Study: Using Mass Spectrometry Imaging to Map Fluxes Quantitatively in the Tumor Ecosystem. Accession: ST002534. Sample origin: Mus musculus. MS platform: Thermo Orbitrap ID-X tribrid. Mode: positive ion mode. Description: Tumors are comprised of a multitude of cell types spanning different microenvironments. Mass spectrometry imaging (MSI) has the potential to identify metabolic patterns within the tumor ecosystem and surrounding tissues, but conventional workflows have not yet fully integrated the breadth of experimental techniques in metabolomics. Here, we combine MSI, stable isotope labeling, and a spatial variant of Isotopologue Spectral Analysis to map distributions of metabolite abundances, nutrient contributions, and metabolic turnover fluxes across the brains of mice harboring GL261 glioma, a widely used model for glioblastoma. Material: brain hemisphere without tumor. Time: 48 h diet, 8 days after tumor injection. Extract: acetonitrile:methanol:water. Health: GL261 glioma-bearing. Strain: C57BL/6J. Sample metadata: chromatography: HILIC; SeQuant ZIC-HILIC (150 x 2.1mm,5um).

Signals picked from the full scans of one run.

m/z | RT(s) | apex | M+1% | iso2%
788.616 | 46 | 4.8e6 | 49 | 13
834.601 | 46 | 3.1e6 | 55 | 15
792.554 | 46 | 2.9e6 | 49 | 14
786.601 | 46 | 2.6e6 | 47 | -
768.554 | 46 | 1.8e6 | 50 | 14
748.528 | 46 | 1.3e6 | 46 | -
764.523 | 46 | 1.3e6 | 55 | -
832.585 | 46 | 1.2e6 | 53 | -
776.559 | 46 | 1.2e6 | 54 | 16
774.543 | 46 | 7.2e5 | 46 | -
752.559 | 46 | 6.0e5 | 41 | 18
750.543 | 46 | 5.8e5 | 44 | -
315.253 | 46 | 5.1e5 | 28 | -
790.538 | 46 | 4.4e5 | 51 | -
746.606 | 46 | 4.4e5 | 47 | -
838.632 | 46 | 3.9e5 | 48 | 14
740.523 | 46 | 3.5e5 | 45 | -
663.454 | 46 | 3.4e5 | 55 | -
203.128 | 46 | 3.1e5 | - | -
724.528 | 46 | 2.8e5 | 50 | 19
90.066 | 46 | 2.6e5 | - | -
782.547 | 46 | 2.5e5 | - | -
760.545 | 46 | 2.5e5 | - | -
796.585 | 46 | 2.4e5 | 59 | -
89.618 | 46 | 2.3e5 | - | -
854.569 | 46 | 1.9e5 | 46 | -
870.776 | 46 | 1.8e5 | 52 | -
185.117 | 46 | 1.8e5 | - | -
814.631 | 46 | 1.6e5 | 73 | -
728.559 | 46 | 1.5e5 | 34 | -
744.554 | 46 | 1.4e5 | 51 | -
87.624 | 46 | 1.4e5 | - | -
90.178 | 46 | 1.3e5 | - | -
87.063 | 46 | 1.0e5 | - | -
720.590 | 46 | 9.2e4 | - | -
84.510 | 46 | 9.1e4 | - | -
84.732 | 46 | 9.1e4 | - | -
878.569 | 46 | 8.8e4 | - | -
830.570 | 46 | 8.8e4 | 63 | -
455.409 | 46 | 8.3e4 | - | -
89.730 | 46 | 8.3e4 | - | -
87.400 | 46 | 7.3e4 | - | -
87.735 | 46 | 6.5e4 | - | -
702.543 | 46 | 6.3e4 | - | -
106.844 | 46 | 5.6e4 | - | -
760.585 | 47 | 3.0e7 | 44 | 10
734.570 | 47 | 9.4e6 | 46 | 11
782.570 | 47 | 8.1e6 | 48 | 10
758.570 | 47 | 1.5e6 | 43 | 72
84.509 | 47 | 1.3e6 | - | -
84.621 | 47 | 5.5e5 | - | -
81.618 | 47 | 3.7e5 | - | -
86.952 | 47 | 3.0e5 | - | -
173.478 | 47 | 2.6e5 | - | -
464.358 | 47 | 2.1e5 | - | -
746.570 | 47 | 2.1e5 | 44 | -
444.391 | 47 | 1.4e5 | 44 | -
81.730 | 47 | 1.4e5 | - | -
774.601 | 47 | 1.3e5 | 60 | -
748.585 | 47 | 8.3e4 | - | -
470.253 | 47 | 7.1e4 | - | -
860.616 | 47 | 6.4e4 | - | -
718.574 | 47 | 6.3e4 | - | -
89.842 | 47 | 5.6e4 | - | -
732.554 | 49 | 1.9e6 | 42 | 18
760.555 | 49 | 6.7e5 | 48 | 10
706.539 | 49 | 3.1e5 | 54 | 24
734.541 | 49 | 2.0e5 | 45 | -
760.532 | 49 | 1.3e5 | - | -
570.283 | 49 | 1.1e5 | 32 | -
190.145 | 49 | 8.4e4 | - | -
139.112 | 49 | 8.4e4 | - | -
98.984 | 49 | 7.2e4 | - | -
436.254 | 49 | 5.3e4 | - | -
113.060 | 51 | 3.4e5 | - | -
806.546 | 51 | 1.4e5 | - | -
348.202 | 51 | 1.3e5 | - | -
318.191 | 51 | 1.3e5 | - | -
354.337 | 51 | 1.1e5 | - | -
352.321 | 51 | 1.1e5 | - | -
780.554 | 51 | 1.1e5 | - | -
336.326 | 51 | 8.9e4 | 34 | -
816.647 | 51 | 6.6e4 | - | -
756.554 | 51 | 5.3e4 | - | -
731.606 | 52 | 6.4e5 | 44 | 10
267.172 | 52 | 1.0e5 | - | -
250.119 | 52 | 9.8e4 | - | -
703.575 | 52 | 6.2e4 | - | -
244.191 | 52 | 6.0e4 | - | -
415.212 | 54 | 3.1e6 | 25 | 5
432.238 | 54 | 1.6e6 | 25 | 4
729.591 | 54 | 5.0e5 | 49 | -
247.154 | 54 | 3.9e5 | 8 | -
309.227 | 54 | 2.0e5 | - | -
217.107 | 54 | 1.5e5 | - | -
472.436 | 54 | 1.4e5 | - | -
226.180 | 54 | 1.2e5 | - | -
98.984 | 54 | 8.1e4 | - | -
460.269 | 54 | 7.3e4 | - | -
392.228 | 54 | 7.3e4 | - | -
279.216 | 54 | 6.0e4 | - | -
105.045 | 54 | 5.8e4 | - | -
251.185 | 56 | 7.0e5 | 10 | -
526.293 | 56 | 3.5e5 | 33 | -
473.265 | 56 | 2.9e5 | 32 | -
428.373 | 56 | 1.8e5 | - | -
228.196 | 56 | 1.7e5 | - | -
221.175 | 56 | 1.1e5 | - | -
281.138 | 56 | 9.6e4 | - | -
295.118 | 56 | 6.8e4 | - | -
520.332 | 56 | 6.5e4 | - | -
91.054 | 56 | 5.6e4 | - | -
522.356 | 57 | 8.5e5 | 32 | -
448.342 | 57 | 3.5e5 | 29 | -
544.340 | 57 | 3.4e5 | 31 | -
426.358 | 57 | 3.4e5 | - | -
485.431 | 57 | 3.0e5 | 30 | -
568.340 | 57 | 2.3e5 | 38 | -
502.293 | 57 | 2.1e5 | 24 | -
482.324 | 57 | 1.4e5 | - | -
253.165 | 57 | 1.3e5 | - | -
480.308 | 57 | 1.3e5 | - | -
237.170 | 57 | 8.6e4 | - | -
608.385 | 57 | 7.9e4 | - | -
186.149 | 57 | 5.9e4 | - | -
117.091 | 59 | 2.1e6 | 6 | 8
193.141 | 59 | 8.9e5 | - | -
194.147 | 59 | 6.7e5 | 8 | -
524.371 | 59 | 4.8e5 | 32 | 6
175.133 | 59 | 4.8e5 | - | -
117.090 | 59 | 3.4e5 | - | -
209.138 | 59 | 2.6e5 | - | -
210.170 | 59 | 2.5e5 | - | -
215.125 | 59 | 2.0e5 | - | -
268.175 | 59 | 1.7e5 | - | -
115.075 | 59 | 1.2e5 | - | -
454.293 | 59 | 1.0e5 | - | -
476.307 | 59 | 9.4e4 | - | -
432.280 | 59 | 7.9e4 | - | -
200.164 | 59 | 7.3e4 | - | -
254.160 | 59 | 7.1e4 | - | -
388.254 | 59 | 6.4e4 | - | -
223.154 | 59 | 5.9e4 | - | -
496.340 | 61 | 2.5e6 | 25 | 3
283.175 | 61 | 5.8e5 | - | -
122.096 | 61 | 4.0e5 | - | -
400.342 | 61 | 3.4e5 | 29 | -
372.311 | 61 | 2.0e5 | 30 | -
79.042 | 61 | 1.2e5 | - | -
398.327 | 61 | 9.4e4 | - | -
520.340 | 61 | 6.7e4 | - | -
172.133 | 61 | 6.6e4 | - | -
198.149 | 61 | 6.2e4 | - | -
239.149 | 62 | 5.1e6 | - | -
92.037 | 62 | 6.9e5 | - | -
300.202 | 62 | 2.9e5 | - | -
238.165 | 62 | 1.5e5 | - | -
166.086 | 62 | 7.1e4 | - | -
114.066 | 62 | 6.6e4 | - | -
496.324 | 62 | 6.2e4 | - | -
195.120 | 64 | 1.5e6 | - | -
89.059 | 64 | 2.2e5 | - | -
170.118 | 64 | 1.8e5 | - | -
133.085 | 64 | 1.2e5 | - | -
144.982 | 64 | 9.8e4 | - | -
118.065 | 64 | 7.2e4 | - | -
152.071 | 64 | 7.0e4 | - | -
138.091 | 64 | 6.8e4 | - | -
190.107 | 66 | 4.3e5 | - | -
235.913 | 66 | 1.5e5 | - | -
212.092 | 66 | 1.4e5 | 13 | -
233.915 | 66 | 1.3e5 | - | -
151.095 | 66 | 5.5e4 | - | -
201.039 | 66 | 5.4e4 | - | -
212.095 | 68 | 1.3e6 | 7 | -
171.113 | 68 | 3.5e5 | - | -
114.090 | 68 | 2.7e5 | - | -
104.071 | 68 | 1.5e5 | - | -
127.073 | 68 | 1.3e5 | - | -
123.055 | 70 | 1.5e6 | - | -
123.054 | 70 | 5.0e5 | - | -
123.055 | 75 | 2.7e6 | 5 | -
80.049 | 81 | 1.1e5 | - | -
92.037 | 83 | 6.5e5 | - | -
81.045 | 83 | 1.5e5 | - | -
91.029 | 85 | 1.4e5 | - | -
91.029 | 94 | 1.4e5 | - | -
92.037 | 102 | 7.5e5 | - | -
81.045 | 102 | 1.7e5 | - | -
138.091 | 104 | 5.6e4 | 6 | -
122.095 | 106 | 3.0e5 | 6 | -
526.293 | 106 | 7.6e4 | - | -
122.096 | 107 | 1.2e6 | 8 | -
522.356 | 107 | 2.0e5 | 29 | 5
524.371 | 107 | 1.4e5 | 33 | -
482.324 | 107 | 1.2e5 | 22 | -
300.290 | 107 | 1.1e5 | 23 | -
282.279 | 107 | 7.6e4 | - | -
496.329 | 107 | 6.1e4 | - | -
496.340 | 109 | 1.0e6 | 24 | 4
123.053 | 109 | 2.4e5 | 10 | 8
91.029 | 109 | 1.5e5 | - | -
114.066 | 109 | 1.0e5 | 5 | 12
454.293 | 109 | 1.0e5 | 21 | -
136.112 | 109 | 9.6e4 | 5 | -
298.274 | 109 | 8.4e4 | 19 | -
239.139 | 109 | 6.5e4 | 7 | -
280.263 | 109 | 5.8e4 | 19 | -
123.055 | 111 | 1.9e6 | 1 | 1
80.049 | 111 | 3.4e5 | 3 | -
298.097 | 111 | 3.3e5 | - | -
170.118 | 111 | 1.2e5 | - | -
80.049 | 111 | 7.5e4 | - | -
119.060 | 111 | 5.8e4 | - | -
92.036 | 115 | 2.2e5 | - | -
250.093 | 115 | 1.4e5 | 10 | -
212.092 | 115 | 5.8e4 | - | -
220.118 | 117 | 1.5e6 | 9 | 1
92.037 | 117 | 7.2e5 | - | -
92.037 | 122 | 6.8e5 | - | -
246.170 | 128 | 9.5e4 | 15 | -
144.982 | 133 | 7.2e4 | - | -
141.066 | 141 | 9.1e4 | 6 | -
92.037 | 145 | 7.3e5 | - | -
81.045 | 145 | 1.6e5 | - | -
105.045 | 149 | 6.0e4 | - | -
92.037 | 151 | 8.7e5 | 4 | -
144.982 | 151 | 8.6e4 | - | -
214.253 | 151 | 5.6e4 | - | -
268.099 | 153 | 2.6e6 | - | -
232.154 | 153 | 3.1e5 | 9 | -
104.037 | 153 | 6.2e4 | - | -
136.062 | 155 | 4.5e6 | 2 | -
173.477 | 155 | 1.7e5 | - | -
201.039 | 155 | 1.7e5 | 17 | -
480.195 | 155 | 6.5e4 | - | -
155.034 | 155 | 6.5e4 | - | -
268.099 | 158 | 3.4e6 | 17 | 6
119.035 | 158 | 9.9e4 | - | -
269.097 | 158 | 5.8e4 | - | -
268.104 | 160 | 3.5e7 | 11 | 1
136.062 | 160 | 6.7e6 | 5 | -
92.037 | 160 | 8.3e5 | - | -
269.101 | 160 | 6.9e5 | 9 | -
479.192 | 160 | 2.2e5 | - | -
67.025 | 160 | 1.4e5 | - | -
137.059 | 160 | 8.8e4 | - | -
543.187 | 160 | 8.4e4 | - | -
372.078 | 160 | 8.2e4 | - | -
450.055 | 162 | 1.0e5 | - | -
268.090 | 162 | 7.4e4 | - | -
360.362 | 164 | 8.3e5 | 30 | 4
79.042 | 164 | 2.1e5 | - | -
171.113 | 164 | 7.9e4 | - | -
528.032 | 164 | 6.0e4 | - | -
304.300 | 164 | 5.4e4 | - | -
114.066 | 165 | 4.6e5 | - | -
114.066 | 169 | 8.2e5 | - | -
332.324 | 169 | 1.2e5 | 22 | -
360.356 | 169 | 6.5e4 | 24 | -
114.066 | 171 | 8.6e5 | - | -
81.045 | 171 | 1.5e5 | - | -
114.066 | 175 | 8.6e5 | - | -
92.036 | 178 | 2.0e5 | - | -
333.328 | 180 | 7.7e4 | - | -
79.042 | 182 | 1.9e5 | 5 | -
91.029 | 186 | 1.7e5 | - | -
334.338 | 186 | 9.5e4 | - | -
92.037 | 188 | 8.0e5 | - | -
137.045 | 188 | 2.2e5 | 12 | 3
79.042 | 188 | 1.8e5 | - | -
104.071 | 188 | 5.7e4 | - | -
81.045 | 190 | 1.9e5 | - | -
122.096 | 190 | 1.7e5 | - | -
138.049 | 192 | 1.8e5 | - | -
137.046 | 197 | 6.4e6 | 6 | -
218.139 | 197 | 4.4e5 | 9 | -
138.043 | 197 | 7.0e4 | - | -
273.084 | 197 | 6.8e4 | 12 | -
137.044 | 199 | 1.0e6 | - | -
159.028 | 199 | 9.9e4 | - | -
241.155 | 201 | 1.3e5 | 13 | -
439.353 | 201 | 6.4e4 | 30 | -
332.331 | 203 | 3.4e6 | 24 | -
92.037 | 205 | 7.7e5 | - | -
92.037 | 209 | 7.5e5 | - | -
305.297 | 209 | 8.9e4 | - | -
166.085 | 210 | 3.2e5 | 7 | -
120.080 | 210 | 3.1e5 | - | -
189.087 | 210 | 6.2e4 | - | -
120.079 | 210 | 5.4e4 | - | -
81.045 | 212 | 1.8e5 | - | -
304.295 | 216 | 6.6e5 | 24 | 2
120.082 | 216 | 8.7e4 | - | -
304.300 | 218 | 6.0e6 | 22 | 2
120.081 | 218 | 1.3e6 | 7 | -
166.086 | 218 | 1.2e6 | 9 | -
103.054 | 218 | 2.0e5 | 8 | -
92.036 | 218 | 1.6e5 | - | -
118.065 | 218 | 1.3e5 | 9 | -
91.029 | 220 | 1.6e5 | - | -
304.289 | 220 | 6.0e4 | 35 | -
204.123 | 222 | 2.4e5 | - | -
112.051 | 227 | 8.2e4 | - | -
92.037 | 229 | 7.4e5 | 5 | -
144.982 | 229 | 1.1e5 | - | -
157.061 | 229 | 7.4e4 | - | -
204.123 | 231 | 1.6e6 | - | -
118.086 | 231 | 2.8e5 | - | -
212.092 | 231 | 1.2e5 | 7 | 4
118.085 | 231 | 7.2e4 | - | -
262.165 | 233 | 1.4e5 | 13 | -
139.050 | 233 | 9.0e4 | 7 | -
91.029 | 235 | 1.3e5 | - | -
118.086 | 237 | 2.5e6 | 2 | -
137.045 | 239 | 7.1e5 | - | -
137.044 | 239 | 1.7e5 | - | -
132.100 | 239 | 1.4e5 | 18 | -
205.123 | 241 | 9.4e4 | 8 | -
118.086 | 243 | 2.8e6 | 1 | -
138.048 | 243 | 1.5e5 | - | -
85.028 | 243 | 9.9e4 | - | -
86.096 | 243 | 9.0e4 | - | -
204.123 | 244 | 6.6e6 | 10 | 1
132.102 | 244 | 9.0e5 | 5 | -
268.104 | 244 | 3.3e5 | 8 | -
132.100 | 244 | 2.2e5 | - | -
269.083 | 244 | 5.4e4 | - | -
86.096 | 246 | 3.3e5 | 4 | -
137.045 | 248 | 9.4e6 | 6 | -
137.044 | 248 | 1.5e6 | 5 | -
137.046 | 250 | 1.0e7 | 6 | -
269.088 | 250 | 8.6e5 | 11 | 1
537.169 | 250 | 6.6e5 | 20 | 3
559.151 | 250 | 1.2e5 | 15 | -
138.043 | 250 | 1.2e5 | - | -
119.035 | 250 | 7.1e4 | - | -
110.035 | 250 | 6.5e4 | - | -
291.070 | 252 | 2.4e5 | 10 | -
162.076 | 252 | 1.1e5 | - | -
92.037 | 254 | 6.7e5 | - | -
132.102 | 257 | 6.7e5 | - | -
86.096 | 257 | 3.7e5 | 4 | -
81.045 | 257 | 1.4e5 | - | -
86.096 | 257 | 7.9e4 | - | -
144.982 | 257 | 7.5e4 | 9 | -
171.113 | 259 | 1.2e5 | 8 | -
86.096 | 261 | 3.3e5 | 5 | -
138.055 | 261 | 1.3e5 | - | -
104.071 | 261 | 9.3e4 | - | -
248.149 | 263 | 2.7e5 | 10 | -
138.055 | 265 | 1.6e5 | 5 | -
91.029 | 265 | 1.3e5 | - | -
150.058 | 267 | 1.5e6 | 4 | 4
150.057 | 267 | 2.4e5 | 4 | 25
133.032 | 269 | 5.1e5 | 3 | 2
150.056 | 269 | 2.3e5 | 4 | 25
104.053 | 269 | 2.0e5 | 3 | 6
171.113 | 269 | 1.3e5 | - | -
104.071 | 269 | 9.0e4 | - | -
133.031 | 269 | 8.1e4 | - | -
144.982 | 271 | 2.2e5 | - | -
212.092 | 271 | 8.7e4 | - | -
102.128 | 271 | 6.0e4 | - | -
122.096 | 273 | 1.0e5 | - | -
146.980 | 273 | 1.0e5 | - | -
127.073 | 274 | 7.2e4 | - | -
112.051 | 276 | 1.4e6 | 4 | -
112.049 | 276 | 3.7e5 | 4 | 1
188.070 | 278 | 5.5e5 | 9 | -
188.068 | 278 | 7.2e4 | - | -
112.051 | 280 | 1.7e6 | 4 | -
92.037 | 280 | 6.2e5 | - | -
244.093 | 280 | 4.7e5 | 8 | -
205.097 | 280 | 2.6e5 | 9 | -
487.178 | 280 | 2.2e5 | 17 | -
122.096 | 280 | 9.8e4 | - | -
266.075 | 280 | 7.5e4 | 10 | -
188.071 | 284 | 5.2e5 | 10 | 1
104.071 | 284 | 1.5e5 | - | -
144.982 | 288 | 2.9e5 | 3 | -
118.086 | 288 | 1.2e5 | - | -
130.086 | 292 | 6.8e4 | 7 | -
72.080 | 292 | 6.1e4 | 10 | -
166.072 | 292 | 5.7e4 | - | -
212.092 | 294 | 9.3e4 | - | -
118.086 | 296 | 9.8e5 | 4 | -
92.037 | 296 | 5.9e5 | - | -
72.081 | 296 | 4.3e5 | 4 | -
118.085 | 296 | 1.4e5 | 6 | -
91.029 | 296 | 1.3e5 | - | -
122.096 | 296 | 1.1e5 | - | -
116.070 | 298 | 1.0e5 | - | -
70.065 | 300 | 8.5e4 | - | -
81.045 | 301 | 1.4e5 | - | -
116.071 | 305 | 5.7e6 | 6 | -
92.037 | 305 | 5.8e5 | - | -
79.042 | 305 | 1.7e5 | - | -
116.069 | 307 | 9.0e5 | 5 | 2
70.065 | 307 | 5.5e5 | 5 | -
